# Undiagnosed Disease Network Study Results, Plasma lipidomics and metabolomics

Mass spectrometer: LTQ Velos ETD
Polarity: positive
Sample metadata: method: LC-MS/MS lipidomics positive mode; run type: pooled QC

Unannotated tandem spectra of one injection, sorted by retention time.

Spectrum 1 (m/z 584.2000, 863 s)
Product m/z | Relative %
:--- | :---
237.0042 | 23
237.9773 | 6
238.9901 | 15
311.0338 | 2
313.1073 | 4
373.0380 | 4
534.9828 | 100

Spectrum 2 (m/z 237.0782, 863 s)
Product m/z | Relative %
:--- | :---
104.1381 | 22
105.1231 | 13
151.0857 | 16
162.0810 | 7
171.1707 | 6
179.0034 | 30
207.0154 | 11
209.1562 | 18
219.1537 | 100
228.0078 | 6

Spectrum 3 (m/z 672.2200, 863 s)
Product m/z | Relative %
:--- | :---
163.0607 | 20
221.0847 | 14
237.0797 | 100
253.0744 | 18
281.0515 | 16
311.0980 | 12
327.0934 | 70
355.0705 | 78
415.0375 | 10
429.0889 | 14

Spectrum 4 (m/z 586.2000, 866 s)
Product m/z | Relative %
:--- | :---
237.0794 | 66
238.0803 | 40
239.0760 | 100
240.0769 | 23
241.0728 | 17
313.0958 | 10
315.0933 | 2

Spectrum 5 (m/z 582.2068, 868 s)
Product m/z | Relative %
:--- | :---
237.0576 | 43
311.1097 | 6
371.0977 | 9
385.0644 | 2
532.5232 | 12
533.1306 | 100

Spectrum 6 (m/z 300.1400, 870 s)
Product m/z | Relative %
:--- | :---
156.1102 | 46
167.0967 | 18
240.1080 | 72
241.1305 | 22
242.1724 | 20
265.2783 | 39
269.1044 | 29
271.9729 | 49
282.2269 | 100
283.1668 | 91

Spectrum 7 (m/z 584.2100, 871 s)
Product m/z | Relative %
:--- | :---
237.0795 | 100
238.0802 | 33
239.0761 | 53
311.0976 | 6
312.0993 | 3
313.0958 | 8

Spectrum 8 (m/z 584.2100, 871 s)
Product m/z | Relative %
:--- | :---
236.9880 | 22
238.0158 | 7
239.0040 | 13
311.0298 | 2
313.0722 | 3
371.0545 | 3
373.0648 | 6
534.0795 | 8
535.0400 | 100

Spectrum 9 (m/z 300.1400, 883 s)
Product m/z | Relative %
:--- | :---
106.0740 | 15
168.0813 | 11
177.0540 | 11
210.1253 | 9
219.9521 | 12
240.2526 | 20
241.1499 | 16
242.2605 | 11
282.2566 | 73
283.2285 | 100

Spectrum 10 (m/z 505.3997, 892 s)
Product m/z | Relative %
:--- | :---
194.9894 | 5
351.3839 | 5
417.2865 | 7
445.4178 | 18
446.6573 | 5
469.3659 | 6
486.5323 | 6
487.3964 | 62
488.3743 | 13
496.9569 | 100

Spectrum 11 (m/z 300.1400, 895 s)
Product m/z | Relative %
:--- | :---
168.0264 | 38
210.9853 | 18
225.1771 | 36
240.0259 | 38
242.0556 | 14
254.2147 | 25
272.1482 | 22
282.2565 | 80
283.0715 | 100
283.9618 | 18

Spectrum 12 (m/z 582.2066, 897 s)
Product m/z | Relative %
:--- | :---
236.9727 | 39
310.9830 | 28
371.0006 | 7
385.0233 | 3
531.6175 | 2
533.0146 | 100

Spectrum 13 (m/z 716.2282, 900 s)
Product m/z | Relative %
:--- | :---
223.0638 | 15
237.0796 | 62
266.9993 | 10
281.0513 | 24
285.0098 | 21
299.0618 | 17
341.0178 | 45
355.0702 | 100
359.0286 | 31
429.0882 | 14

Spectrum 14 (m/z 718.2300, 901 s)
Product m/z | Relative %
:--- | :---
237.0793 | 98
239.0757 | 30
285.0096 | 29
341.0175 | 36
343.0154 | 35
355.0696 | 100
356.0706 | 49
357.0673 | 91
359.0288 | 31
361.0269 | 37

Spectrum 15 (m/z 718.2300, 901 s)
Product m/z | Relative %
:--- | :---
357.0284 | 19
429.0314 | 43
430.0730 | 48
431.0695 | 100
445.0825 | 18
446.1481 | 15
447.0904 | 45
668.2606 | 17
669.0895 | 90
683.0974 | 58

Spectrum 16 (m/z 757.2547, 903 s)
Product m/z | Relative %
:--- | :---
184.1477 | 37
264.9305 | 43
423.3522 | 83
572.4519 | 49
614.5753 | 82
616.5701 | 57
629.4381 | 48
694.6861 | 53
697.5222 | 100
699.3961 | 89

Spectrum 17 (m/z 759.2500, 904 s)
Product m/z | Relative %
:--- | :---
183.9889 | 100
327.2496 | 58
429.0031 | 42
503.1090 | 60
699.3495 | 60
700.3448 | 76
713.7060 | 76
715.4424 | 39
740.0626 | 51
741.5495 | 56

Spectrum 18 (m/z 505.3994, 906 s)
Product m/z | Relative %
:--- | :---
280.9573 | 62
281.9664 | 19
282.9494 | 100
342.9591 | 19
416.9550 | 77
445.2975 | 22
469.4046 | 31
487.3398 | 63
496.7207 | 68
497.3959 | 69

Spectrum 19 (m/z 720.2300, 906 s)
Product m/z | Relative %
:--- | :---
373.0325 | 29
431.0249 | 92
432.0144 | 49
432.9749 | 100
447.1071 | 41
449.0273 | 26
466.2089 | 29
670.3641 | 33
671.1579 | 96
685.0939 | 89

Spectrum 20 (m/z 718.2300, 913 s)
Product m/z | Relative %
:--- | :---
355.0984 | 26
371.0648 | 18
429.1810 | 45
430.1052 | 45
431.1271 | 94
445.0658 | 19
446.2222 | 19
447.1416 | 43
669.1301 | 100
683.1751 | 67

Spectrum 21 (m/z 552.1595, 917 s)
Product m/z | Relative %
:--- | :---
147.0658 | 8
149.0449 | 32
221.0844 | 11
281.0513 | 100
299.0618 | 70
341.0180 | 14
344.9767 | 9
359.0285 | 10
415.0370 | 56
503.1073 | 18

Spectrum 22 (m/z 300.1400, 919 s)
Product m/z | Relative %
:--- | :---
83.0919 | 8
106.0400 | 10
149.0226 | 9
212.1925 | 15
230.1336 | 14
240.2683 | 12
259.0627 | 16
265.2964 | 12
282.2192 | 14
283.1846 | 100

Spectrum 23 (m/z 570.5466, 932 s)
Product m/z | Relative %
:--- | :---
123.0572 | 6
135.0548 | 7
225.1699 | 43
254.2669 | 23
272.2800 | 100
328.3314 | 17
371.2207 | 6
496.5622 | 13
552.3655 | 7
553.3882 | 17

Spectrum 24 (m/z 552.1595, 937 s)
Product m/z | Relative %
:--- | :---
147.0656 | 8
149.0449 | 29
221.0844 | 10
237.0796 | 7
281.0513 | 100
299.0618 | 70
341.0179 | 13
359.0292 | 9
415.0370 | 55
503.1079 | 18

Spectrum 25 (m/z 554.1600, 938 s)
Product m/z | Relative %
:--- | :---
149.0448 | 49
281.0510 | 85
282.0516 | 35
283.0482 | 100
299.0621 | 58
300.0622 | 27
301.0591 | 70
343.0153 | 17
417.0347 | 98
505.1054 | 40

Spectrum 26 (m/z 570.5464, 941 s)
Product m/z | Relative %
:--- | :---
135.0601 | 10
225.1012 | 45
254.2673 | 21
271.3159 | 7
272.2036 | 100
328.2934 | 14
496.4133 | 11
513.2722 | 6
514.1623 | 40
553.3438 | 10

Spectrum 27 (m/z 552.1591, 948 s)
Product m/z | Relative %
:--- | :---
147.0656 | 8
149.0449 | 30
221.0844 | 10
281.0513 | 100
299.0618 | 69
341.0179 | 12
344.9758 | 8
359.0292 | 9
415.0372 | 52
503.1081 | 18

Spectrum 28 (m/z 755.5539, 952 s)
Product m/z | Relative %
:--- | :---
124.9997 | 3
184.0733 | 100
185.0769 | 12
514.4597 | 6
570.5474 | 12
638.4526 | 6

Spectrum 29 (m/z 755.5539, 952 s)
Product m/z | Relative %
:--- | :---
184.0033 | 12
570.5247 | 100
697.5162 | 11

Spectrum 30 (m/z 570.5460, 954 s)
Product m/z | Relative %
:--- | :---
123.0729 | 5
134.9874 | 11
149.0317 | 7
207.2414 | 6
225.1761 | 44
254.2756 | 25
272.3185 | 100
328.3317 | 14
496.5212 | 13
570.5538 | 45

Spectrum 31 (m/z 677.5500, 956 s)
Product m/z | Relative %
:--- | :---
124.9997 | 3
184.0733 | 100
185.0769 | 29
186.0777 | 13

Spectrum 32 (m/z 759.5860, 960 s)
Product m/z | Relative %
:--- | :---
281.0603 | 62
503.3514 | 27
570.5246 | 38
574.6384 | 22
610.8497 | 33
699.6514 | 91
700.4320 | 88
701.4644 | 87
741.6613 | 100
742.6089 | 37

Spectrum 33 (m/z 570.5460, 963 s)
Product m/z | Relative %
:--- | :---
121.0234 | 5
135.0163 | 8
136.9763 | 5
149.1352 | 6
225.1010 | 44
254.2046 | 20
271.2556 | 8
272.2181 | 100
328.2723 | 11
496.4783 | 15

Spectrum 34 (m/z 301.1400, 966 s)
Product m/z | Relative %
:--- | :---
127.0896 | 4
134.9126 | 4
178.9165 | 5
227.1316 | 19
240.2179 | 100
243.1318 | 4
245.0931 | 4
259.2252 | 4
273.1646 | 4
283.1687 | 12

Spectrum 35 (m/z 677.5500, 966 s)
Product m/z | Relative %
:--- | :---
124.9999 | 3
184.0734 | 100
185.0770 | 29
186.0777 | 13

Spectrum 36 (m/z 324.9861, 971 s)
Product m/z | Relative %
:--- | :---
152.0823 | 16
195.2288 | 41
203.1516 | 21
211.2424 | 24
251.2032 | 23
263.1621 | 31
293.1924 | 12
306.2307 | 18
307.2813 | 100
307.9059 | 14

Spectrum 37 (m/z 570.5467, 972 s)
Product m/z | Relative %
:--- | :---
135.0349 | 9
149.0898 | 7
225.1545 | 52
254.2710 | 28
271.3068 | 9
272.2527 | 100
328.3623 | 15
371.2574 | 8
496.4483 | 13
553.3804 | 19

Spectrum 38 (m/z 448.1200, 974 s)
Product m/z | Relative %
:--- | :---
147.0658 | 8
149.0451 | 28
150.0440 | 13
151.0415 | 13
342.0201 | 22
343.0156 | 44
344.0157 | 100
360.0307 | 13
361.0270 | 34
362.0270 | 71

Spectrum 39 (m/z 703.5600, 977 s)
Product m/z | Relative %
:--- | :---
183.9632 | 100
184.9804 | 30
185.9973 | 11
684.4620 | 5
685.5605 | 14

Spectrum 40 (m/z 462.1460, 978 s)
Product m/z | Relative %
:--- | :---
147.0649 | 8
149.0450 | 19
150.0425 | 7
316.1028 | 5
317.8690 | 5
341.0179 | 35
342.0176 | 100
359.0306 | 19
360.0287 | 75
430.0880 | 34

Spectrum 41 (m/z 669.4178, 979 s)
Product m/z | Relative %
:--- | :---
185.2206 | 12
228.8246 | 12
310.9606 | 15
324.9695 | 22
499.2398 | 100
555.3037 | 98
564.9468 | 13
601.9390 | 13
611.3602 | 20
660.3614 | 13

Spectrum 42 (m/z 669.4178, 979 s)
Product m/z | Relative %
:--- | :---
509.4545 | 7
544.4589 | 7
545.5606 | 8
609.4093 | 7
611.2673 | 100
635.1891 | 5
650.2132 | 5
651.5400 | 25
652.6021 | 6
657.8285 | 10

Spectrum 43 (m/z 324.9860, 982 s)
Product m/z | Relative %
:--- | :---
123.1064 | 12
139.0902 | 15
207.1526 | 12
237.1851 | 15
265.1011 | 16
279.1642 | 22
288.1777 | 13
289.2971 | 25
307.2630 | 100
308.1753 | 31

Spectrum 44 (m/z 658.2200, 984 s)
Product m/z | Relative %
:--- | :---
163.0606 | 7
237.0796 | 100
238.0802 | 32
239.0763 | 42
311.0984 | 6
312.0990 | 3
313.0956 | 5

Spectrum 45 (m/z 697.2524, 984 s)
Product m/z | Relative %
:--- | :---
100.0199 | 5
135.1013 | 5
146.9821 | 14
225.1441 | 6
238.8124 | 5
250.2540 | 8
262.2532 | 25
263.2588 | 12
514.4600 | 100
638.4551 | 34

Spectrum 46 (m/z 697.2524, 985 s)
Product m/z | Relative %
:--- | :---
516.4388 | 11
517.4333 | 14
518.5366 | 4
534.6003 | 6
535.4341 | 9
599.4520 | 3
637.4478 | 3
638.4296 | 100
679.4415 | 8
680.4514 | 6

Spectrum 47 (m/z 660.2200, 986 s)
Product m/z | Relative %
:--- | :---
163.0606 | 7
165.0570 | 4
237.0797 | 88
238.0801 | 49
239.0762 | 100
240.0773 | 22
241.0725 | 12
311.0977 | 3
313.0956 | 8
315.0933 | 3

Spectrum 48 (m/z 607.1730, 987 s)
Product m/z | Relative %
:--- | :---
149.0450 | 20
163.0606 | 100
181.0712 | 20
207.0324 | 7
221.0845 | 11
225.0431 | 18
237.0796 | 60
281.0514 | 31
299.0619 | 22
311.0983 | 25

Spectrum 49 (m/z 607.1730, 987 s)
Product m/z | Relative %
:--- | :---
132.9845 | 8
148.9742 | 5
162.9985 | 82
180.9477 | 6
237.0922 | 100
281.0458 | 7
311.1186 | 83
355.0820 | 5
385.0966 | 74
429.0846 | 4

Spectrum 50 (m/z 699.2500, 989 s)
Product m/z | Relative %
:--- | :---
221.0643 | 29
300.0002 | 21
459.1377 | 33
560.8350 | 24
583.7553 | 25
584.5367 | 21
612.4769 | 30
639.3083 | 100
640.3416 | 50
669.8765 | 34

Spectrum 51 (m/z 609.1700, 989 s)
Product m/z | Relative %
:--- | :---
149.0449 | 22
163.0605 | 100
165.0572 | 24
181.0713 | 21
225.0431 | 16
237.0796 | 44
238.0800 | 13
239.0763 | 19
281.0512 | 19
283.0487 | 15

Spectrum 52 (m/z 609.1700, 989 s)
Product m/z | Relative %
:--- | :---
162.9990 | 100
237.0406 | 83
238.0503 | 32
239.0569 | 44
311.0683 | 46
312.0790 | 25
313.0584 | 55
385.0637 | 30
386.0519 | 23
387.1357 | 64

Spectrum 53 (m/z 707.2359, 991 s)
Product m/z | Relative %
:--- | :---
184.0734 | 100
185.0774 | 32
186.0778 | 21
436.0899 | 5
464.0521 | 5
524.5023 | 32
529.1605 | 5
592.5218 | 5
648.4925 | 20
658.6533 | 6

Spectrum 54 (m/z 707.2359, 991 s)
Product m/z | Relative %
:--- | :---
183.9927 | 46
185.0614 | 14
186.0394 | 11
322.2803 | 5
647.4628 | 18
648.4135 | 100
651.3614 | 21
661.4316 | 8
677.9291 | 9
689.5320 | 18

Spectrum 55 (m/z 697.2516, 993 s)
Product m/z | Relative %
:--- | :---
407.3658 | 11
429.1098 | 10
510.4017 | 13
516.4920 | 79
517.4917 | 65
635.5742 | 12
638.5338 | 100
640.5087 | 10
679.5359 | 17
680.6158 | 33

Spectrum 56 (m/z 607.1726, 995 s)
Product m/z | Relative %
:--- | :---
149.0449 | 19
163.0605 | 100
181.0711 | 20
221.0843 | 9
225.0429 | 17
237.0794 | 57
281.0513 | 29
299.0617 | 20
311.0980 | 25
341.0176 | 6

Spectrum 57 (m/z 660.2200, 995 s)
Product m/z | Relative %
:--- | :---
163.0605 | 7
165.0572 | 4
237.0793 | 89
238.0797 | 50
239.0757 | 100
240.0770 | 22
241.0721 | 12
313.0955 | 8

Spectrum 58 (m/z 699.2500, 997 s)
Product m/z | Relative %
:--- | :---
161.0538 | 32
281.0059 | 24
354.8445 | 38
356.0474 | 52
407.0872 | 16
576.8808 | 19
578.0127 | 100
595.7068 | 24
639.3647 | 78
681.7021 | 63

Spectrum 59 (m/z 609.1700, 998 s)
Product m/z | Relative %
:--- | :---
149.0449 | 17
163.0605 | 100
164.0594 | 15
165.0571 | 19
181.0713 | 16
225.0432 | 14
237.0794 | 50
238.0800 | 14
239.0761 | 16
281.0510 | 16

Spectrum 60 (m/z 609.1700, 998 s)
Product m/z | Relative %
:--- | :---
162.9810 | 100
164.0248 | 31
164.9612 | 30
237.0624 | 98
238.0738 | 42
239.0192 | 78
311.0525 | 82
313.1336 | 71
385.0285 | 36
387.1243 | 95

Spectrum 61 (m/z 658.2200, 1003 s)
Product m/z | Relative %
:--- | :---
163.0605 | 6
237.0796 | 100
238.0802 | 30
239.0760 | 37
311.0971 | 5
312.0988 | 3
313.0960 | 4

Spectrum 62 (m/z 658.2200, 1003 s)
Product m/z | Relative %
:--- | :---
236.9724 | 11
238.0137 | 3
239.0496 | 5
311.0289 | 3
608.2293 | 11
609.1102 | 100

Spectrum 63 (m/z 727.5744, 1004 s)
Product m/z | Relative %
:--- | :---
184.0204 | 100
668.4812 | 2
709.5590 | 15

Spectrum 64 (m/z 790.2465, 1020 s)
Product m/z | Relative %
:--- | :---
149.0448 | 20
184.0733 | 25
237.0794 | 72
266.9991 | 16
281.0513 | 37
285.0097 | 31
299.0618 | 29
341.0177 | 45
355.0699 | 100
359.0287 | 33

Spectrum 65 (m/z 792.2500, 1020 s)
Product m/z | Relative %
:--- | :---
184.0732 | 100
237.0795 | 24
281.0506 | 11
299.0625 | 8
341.0173 | 10
343.0159 | 8
355.0699 | 23
356.0708 | 13
357.0678 | 21
359.0284 | 8

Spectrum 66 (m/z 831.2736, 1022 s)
Product m/z | Relative %
:--- | :---
183.9612 | 100
185.0195 | 22
355.0721 | 8
477.1940 | 9
489.0344 | 36
617.5297 | 9
711.0692 | 23
727.0958 | 20
741.3145 | 13
815.5176 | 14

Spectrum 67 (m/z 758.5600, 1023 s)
Product m/z | Relative %
:--- | :---
184.0069 | 100
184.9969 | 26
186.0028 | 10

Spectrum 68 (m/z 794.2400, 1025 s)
Product m/z | Relative %
:--- | :---
124.9998 | 3
184.0734 | 100
185.0770 | 14

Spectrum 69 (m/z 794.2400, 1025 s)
Product m/z | Relative %
:--- | :---
184.0389 | 100
185.0430 | 15
431.0845 | 12
505.1630 | 17
506.0664 | 12
507.0630 | 14
735.3879 | 17
744.5184 | 15
745.1909 | 21
759.2993 | 14

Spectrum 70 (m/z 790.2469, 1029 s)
Product m/z | Relative %
:--- | :---
149.0447 | 19
184.0733 | 96
223.0638 | 18
237.0794 | 89
281.0512 | 47
285.0096 | 31
299.0616 | 30
341.0177 | 47
355.0698 | 100
359.0290 | 37

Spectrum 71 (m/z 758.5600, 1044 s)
Product m/z | Relative %
:--- | :---
184.0124 | 100
185.0221 | 27
186.0190 | 10

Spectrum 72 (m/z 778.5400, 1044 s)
Product m/z | Relative %
:--- | :---
146.9819 | 56
184.0734 | 3
465.2381 | 3
573.4880 | 33
595.4701 | 100
719.4621 | 52
778.5366 | 27

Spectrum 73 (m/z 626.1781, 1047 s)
Product m/z | Relative %
:--- | :---
149.0449 | 6
221.0845 | 15
237.0796 | 21
266.9990 | 4
281.0513 | 12
285.0099 | 9
299.0618 | 9
355.0702 | 100
400.9845 | 8
415.0372 | 7

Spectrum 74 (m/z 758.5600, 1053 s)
Product m/z | Relative %
:--- | :---
183.9855 | 100
184.9741 | 24
186.0302 | 10

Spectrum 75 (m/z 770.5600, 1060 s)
Product m/z | Relative %
:--- | :---
184.0226 | 100
185.0029 | 23
185.9915 | 9
645.5083 | 3
646.4926 | 11
710.5348 | 3
711.5871 | 3

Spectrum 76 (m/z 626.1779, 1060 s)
Product m/z | Relative %
:--- | :---
163.0608 | 7
221.0847 | 17
237.0798 | 23
281.0516 | 14
285.0101 | 8
299.0622 | 10
355.0704 | 100
371.0654 | 7
400.9850 | 9
415.0375 | 9

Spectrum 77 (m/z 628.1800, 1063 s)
Product m/z | Relative %
:--- | :---
221.0844 | 19
237.0795 | 27
239.0767 | 10
281.0514 | 13
283.0487 | 9
355.0701 | 67
356.0705 | 45
357.0677 | 100
402.9829 | 11
417.0349 | 11

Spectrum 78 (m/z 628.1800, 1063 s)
Product m/z | Relative %
:--- | :---
237.0364 | 61
238.0721 | 22
239.0429 | 34
341.3135 | 17
355.0605 | 63
356.0603 | 38
357.0542 | 100
578.8963 | 82
595.0055 | 23
610.9492 | 34

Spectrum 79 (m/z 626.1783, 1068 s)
Product m/z | Relative %
:--- | :---
149.0448 | 6
221.0843 | 17
237.0794 | 23
281.0511 | 14
285.0097 | 7
299.0616 | 10
355.0699 | 100
371.0650 | 6
400.9844 | 9
415.0370 | 8

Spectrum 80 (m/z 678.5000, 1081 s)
Product m/z | Relative %
:--- | :---
95.0852 | 4
109.1011 | 4
121.1012 | 2
184.0735 | 14
209.1905 | 4
210.1941 | 3
254.2545 | 3
535.4722 | 11
536.4756 | 15
537.4791 | 100

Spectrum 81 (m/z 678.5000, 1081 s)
Product m/z | Relative %
:--- | :---
535.4880 | 12
536.5609 | 18
537.4563 | 100

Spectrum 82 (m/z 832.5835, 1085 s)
Product m/z | Relative %
:--- | :---
183.9425 | 95
354.9226 | 2
647.4352 | 4
648.4420 | 15
649.4371 | 21
771.5657 | 10
772.4197 | 82
773.4000 | 100
814.5813 | 2

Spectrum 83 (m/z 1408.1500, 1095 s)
Product m/z | Relative %
:--- | :---
685.4691 | 3
686.4737 | 4
703.5114 | 93
704.4659 | 100
705.4353 | 24
718.5022 | 4
885.9231 | 5
886.5613 | 45
887.4984 | 70
888.4630 | 19

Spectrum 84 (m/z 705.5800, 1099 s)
Product m/z | Relative %
:--- | :---
124.9998 | 3
184.0733 | 100
185.0769 | 26
186.0777 | 10

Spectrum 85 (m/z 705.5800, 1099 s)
Product m/z | Relative %
:--- | :---
184.0030 | 100
185.0269 | 27
186.0255 | 8
686.4520 | 6
687.4996 | 11

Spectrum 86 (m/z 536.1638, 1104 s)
Product m/z | Relative %
:--- | :---
147.0657 | 14
149.0449 | 53
221.0845 | 13
223.0638 | 11
281.0513 | 100
299.0618 | 70
326.9660 | 14
341.0179 | 16
344.9767 | 19
415.0371 | 47

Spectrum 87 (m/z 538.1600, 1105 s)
Product m/z | Relative %
:--- | :---
147.0656 | 23
149.0449 | 87
281.0514 | 84
282.0517 | 38
283.0485 | 100
299.0617 | 62
300.0624 | 28
301.0592 | 74
346.9741 | 23
417.0351 | 97

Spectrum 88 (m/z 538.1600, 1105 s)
Product m/z | Relative %
:--- | :---
281.0784 | 10
282.0711 | 5
283.0690 | 13
299.0652 | 2
301.0560 | 3
505.0294 | 46
521.0568 | 100

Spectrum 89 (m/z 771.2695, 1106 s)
Product m/z | Relative %
:--- | :---
184.0371 | 100
184.9800 | 9
646.6432 | 2
647.6201 | 2
711.3966 | 26
712.4037 | 16

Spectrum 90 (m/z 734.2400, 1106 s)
Product m/z | Relative %
:--- | :---
183.9731 | 100
184.9973 | 17
236.9885 | 4
238.0365 | 2
239.0839 | 3
683.3862 | 3
685.0173 | 62

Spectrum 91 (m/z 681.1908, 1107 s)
Product m/z | Relative %
:--- | :---
149.0449 | 10
163.0605 | 28
181.0710 | 6
221.0844 | 8
225.0430 | 6
237.0795 | 100
281.0513 | 11
299.0620 | 9
311.0984 | 7
355.0705 | 6

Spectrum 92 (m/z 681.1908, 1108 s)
Product m/z | Relative %
:--- | :---
162.9294 | 11
207.0043 | 6
222.9533 | 3
236.9838 | 100
280.9352 | 2
311.0051 | 14
354.9930 | 2
385.0730 | 8
429.0428 | 3
459.0771 | 9

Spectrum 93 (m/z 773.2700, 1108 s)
Product m/z | Relative %
:--- | :---
184.1124 | 100
185.0603 | 58
186.0702 | 22
385.2061 | 8
386.1822 | 6
495.1701 | 6
579.5523 | 11
713.4611 | 53
754.6649 | 17
755.6146 | 23

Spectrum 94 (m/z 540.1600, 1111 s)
Product m/z | Relative %
:--- | :---
149.0448 | 57
151.0416 | 43
281.0512 | 27
283.0484 | 100
284.0490 | 32
285.0458 | 41
301.0592 | 74
303.0561 | 27
417.0344 | 26
419.0325 | 70

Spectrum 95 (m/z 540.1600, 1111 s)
Product m/z | Relative %
:--- | :---
280.9637 | 4
281.9983 | 4
283.0003 | 14
284.0368 | 4
285.0438 | 6
301.0737 | 4
506.0338 | 5
507.0320 | 52
522.4150 | 12
523.0638 | 100

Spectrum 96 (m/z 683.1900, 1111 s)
Product m/z | Relative %
:--- | :---
149.0448 | 12
163.0606 | 31
221.0844 | 9
225.0434 | 6
237.0794 | 100
238.0803 | 26
239.0761 | 39
281.0505 | 8
283.0474 | 7
542.4894 | 9

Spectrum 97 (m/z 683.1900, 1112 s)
Product m/z | Relative %
:--- | :---
163.0030 | 17
237.0634 | 100
238.0930 | 44
239.1761 | 50
311.0532 | 13
459.1899 | 9
461.1923 | 14
542.5095 | 21
560.4609 | 9
640.5615 | 21

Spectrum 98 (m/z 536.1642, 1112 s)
Product m/z | Relative %
:--- | :---
147.0658 | 15
149.0450 | 48
221.0846 | 14
223.0639 | 11
281.0514 | 100
299.0620 | 70
341.0180 | 17
344.9768 | 15
359.0291 | 12
415.0372 | 54

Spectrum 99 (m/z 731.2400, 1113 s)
Product m/z | Relative %
:--- | :---
163.0603 | 4
184.0734 | 54
185.0769 | 9
237.0796 | 100
238.0800 | 42
311.0978 | 6
312.0999 | 3

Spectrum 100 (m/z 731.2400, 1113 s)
Product m/z | Relative %
:--- | :---
184.0080 | 16
185.0294 | 3
237.0558 | 10
238.0817 | 6
682.0522 | 100
712.5886 | 2
